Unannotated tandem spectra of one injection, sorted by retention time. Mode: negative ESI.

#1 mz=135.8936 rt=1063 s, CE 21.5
[
69.946|2189
69.950|4294
101.116|504
135.893|10000
]

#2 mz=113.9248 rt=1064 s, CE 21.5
[
68.994|10000
69.998|8262
97.930|845
113.925|7891
]

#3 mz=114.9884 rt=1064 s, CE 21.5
[
68.994|4494
88.074|351
93.013|367
97.930|1555
99.924|10000
114.989|524
]

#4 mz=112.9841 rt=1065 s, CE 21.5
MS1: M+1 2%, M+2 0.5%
[
68.994|10000
112.984|972
]

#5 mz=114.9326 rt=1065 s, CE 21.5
[
68.994|3132
70.967|1658
97.930|885
99.924|5884
114.933|10000
]

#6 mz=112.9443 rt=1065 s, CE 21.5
[
68.994|10000
]

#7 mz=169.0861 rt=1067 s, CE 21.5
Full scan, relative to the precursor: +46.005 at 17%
[
71.049|565
83.049|670
125.059|887
125.096|10000
162.112|555
169.086|4912
]

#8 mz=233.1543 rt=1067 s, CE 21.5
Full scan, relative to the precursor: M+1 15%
[
158.932|181
166.164|164
188.940|149
200.939|183
233.154|10000
]

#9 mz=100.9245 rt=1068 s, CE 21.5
[
83.930|286
100.925|10000
]

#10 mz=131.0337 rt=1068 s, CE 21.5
[
85.064|1975
87.044|3225
99.924|2053
108.885|971
113.925|10000
131.033|1775
]

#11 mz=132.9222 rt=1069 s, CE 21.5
[
100.932|560
115.919|10000
116.920|434
132.922|1914
]

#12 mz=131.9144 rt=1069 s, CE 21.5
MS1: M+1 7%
[
71.177|936
99.924|1263
100.932|627
115.919|10000
]

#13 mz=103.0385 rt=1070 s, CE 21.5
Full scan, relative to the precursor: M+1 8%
[
53.000|994
57.033|10000
59.049|2617
100.924|1874
103.038|2822
]

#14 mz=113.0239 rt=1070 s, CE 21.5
[
68.994|10000
]

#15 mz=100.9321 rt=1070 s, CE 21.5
[
65.940|68
96.091|69
100.932|10000
]

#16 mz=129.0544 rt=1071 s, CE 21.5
[
85.028|10000
105.984|5869
129.054|7339
]

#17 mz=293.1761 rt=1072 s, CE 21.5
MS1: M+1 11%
[
59.996|1313
60.943|1292
112.984|3552
221.153|7515
236.105|10000
260.877|6040
293.177|8530
]

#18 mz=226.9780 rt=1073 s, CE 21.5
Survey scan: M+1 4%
[
68.994|670
112.984|10000
]

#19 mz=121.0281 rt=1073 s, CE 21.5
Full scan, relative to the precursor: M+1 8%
[
74.074|272
90.049|324
121.028|10000
]

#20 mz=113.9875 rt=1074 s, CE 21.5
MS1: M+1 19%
[
59.049|328
68.994|10000
69.998|9067
97.930|1066
113.987|1948
]

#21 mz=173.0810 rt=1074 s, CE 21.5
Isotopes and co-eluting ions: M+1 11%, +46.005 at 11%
[
59.012|793
99.925|1148
111.080|5415
116.927|1140
129.878|1504
145.034|706
145.086|871
173.081|10000
]

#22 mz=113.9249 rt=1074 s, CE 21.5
[
68.994|10000
69.998|9185
97.930|1069
113.925|8477
]

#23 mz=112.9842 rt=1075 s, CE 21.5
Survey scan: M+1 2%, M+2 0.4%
[
68.994|10000
112.984|1040
]

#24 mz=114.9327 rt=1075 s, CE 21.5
[
55.052|291
68.994|3733
71.049|299
71.088|1445
97.930|670
99.924|6187
114.933|10000
]

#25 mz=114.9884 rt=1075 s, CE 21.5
[
68.994|4598
97.930|1618
99.924|10000
114.989|348
]

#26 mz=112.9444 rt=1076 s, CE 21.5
[
68.994|10000
]

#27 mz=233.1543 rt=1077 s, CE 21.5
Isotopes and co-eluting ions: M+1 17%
[
70.926|983
113.087|175
188.941|221
200.939|348
201.939|280
233.154|10000
]

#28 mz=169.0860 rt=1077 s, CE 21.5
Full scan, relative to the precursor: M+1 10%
[
71.049|1052
97.064|807
125.096|10000
169.086|2524
]

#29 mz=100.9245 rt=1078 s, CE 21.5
[
52.986|207
100.925|10000
]

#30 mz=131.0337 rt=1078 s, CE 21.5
[
85.064|1375
87.044|4158
99.924|2661
113.925|10000
131.034|3262
]

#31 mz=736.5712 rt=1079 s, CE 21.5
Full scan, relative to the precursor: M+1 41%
[
68.994|1245
112.984|10000
]

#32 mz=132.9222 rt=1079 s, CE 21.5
[
100.932|568
115.919|10000
116.919|449
132.922|2087
]

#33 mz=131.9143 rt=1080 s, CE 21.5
[
99.924|740
100.932|457
115.919|10000
]

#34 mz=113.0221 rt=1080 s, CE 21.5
[
68.994|10000
]

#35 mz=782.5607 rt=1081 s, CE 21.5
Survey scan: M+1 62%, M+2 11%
[
100.932|1171
115.919|3550
125.898|316
158.974|10000
]

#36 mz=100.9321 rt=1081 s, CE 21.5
[
70.646|338
70.650|374
97.266|112
100.932|10000
]

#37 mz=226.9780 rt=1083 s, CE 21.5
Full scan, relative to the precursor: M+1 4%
[
68.994|753
112.984|10000
]

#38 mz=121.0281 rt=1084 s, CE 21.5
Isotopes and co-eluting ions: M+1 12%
[
74.054|250
94.028|383
121.028|10000
]

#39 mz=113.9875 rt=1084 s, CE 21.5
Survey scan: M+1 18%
[
68.994|10000
69.998|9854
97.930|1324
113.988|1860
]

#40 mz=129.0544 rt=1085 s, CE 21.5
[
85.028|6997
99.924|10000
101.920|5337
129.054|5640
]

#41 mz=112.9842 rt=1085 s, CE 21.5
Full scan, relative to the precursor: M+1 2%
[
68.994|10000
112.984|1019
]

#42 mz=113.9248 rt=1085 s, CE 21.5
[
59.048|301
68.994|8853
69.998|8965
97.930|1115
113.925|10000
]

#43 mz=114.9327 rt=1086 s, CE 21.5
[
68.994|3179
69.976|287
70.929|1486
97.930|844
99.924|7090
107.975|243
114.933|10000
]

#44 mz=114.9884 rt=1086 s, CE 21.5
[
68.994|3504
71.088|1612
97.930|1108
99.924|10000
114.988|460
]

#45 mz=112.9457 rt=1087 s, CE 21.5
[
68.994|10000
]

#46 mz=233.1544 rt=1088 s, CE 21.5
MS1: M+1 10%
[
69.983|137
83.049|228
188.943|180
201.940|309
233.154|10000
]

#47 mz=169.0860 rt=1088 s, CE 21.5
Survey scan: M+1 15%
[
70.993|477
71.049|1532
125.060|654
125.096|10000
169.086|3430
]

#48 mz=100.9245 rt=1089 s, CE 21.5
[
52.927|177
100.925|10000
]

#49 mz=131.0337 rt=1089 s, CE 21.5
[
70.061|8418
85.064|1417
87.044|2450
99.924|4204
112.970|766
113.925|10000
131.034|1882
]

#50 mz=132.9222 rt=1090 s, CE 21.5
[
100.932|629
115.919|10000
116.919|528
132.922|1985
]

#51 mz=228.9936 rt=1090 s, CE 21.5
[
83.883|1052
112.984|5516
182.987|10000
196.915|9915
199.849|1896
202.894|1192
219.054|1565
]

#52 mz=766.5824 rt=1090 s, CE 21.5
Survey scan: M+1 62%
[
68.994|1333
112.984|10000
]

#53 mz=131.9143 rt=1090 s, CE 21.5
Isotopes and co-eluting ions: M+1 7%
[
99.924|956
100.932|630
115.919|10000
]

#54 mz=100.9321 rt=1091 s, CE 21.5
[
59.909|58
70.966|326
70.969|100
100.932|10000
]

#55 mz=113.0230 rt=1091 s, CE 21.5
[
68.994|10000
]

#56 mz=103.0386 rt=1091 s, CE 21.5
[
57.033|10000
59.012|2002
59.049|3528
100.924|1887
103.038|6260
]

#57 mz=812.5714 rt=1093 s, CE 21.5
[
100.932|1312
115.919|3914
158.974|10000
]

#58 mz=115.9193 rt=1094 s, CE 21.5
[
99.924|1008
115.919|10000
]

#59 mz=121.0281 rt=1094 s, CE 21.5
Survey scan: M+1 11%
[
59.610|360
70.560|904
70.564|1692
91.167|389
92.527|349
121.028|10000
]

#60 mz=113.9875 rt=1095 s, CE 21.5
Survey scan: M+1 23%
[
68.994|10000
69.998|8243
97.930|1215
113.988|1876
]

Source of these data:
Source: Solanum lycopersicum
Instrument: Thermo Q Exactive Plus Orbitrap
Study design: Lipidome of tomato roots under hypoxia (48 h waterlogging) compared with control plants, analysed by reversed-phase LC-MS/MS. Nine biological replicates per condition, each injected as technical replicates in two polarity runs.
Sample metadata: material: roots; strain: Moneymaker; extract: isopropanol/chloroform/methanol lipid extraction; treatment: control (no waterlogging); method: C30 reversed phase, negative mode
Project: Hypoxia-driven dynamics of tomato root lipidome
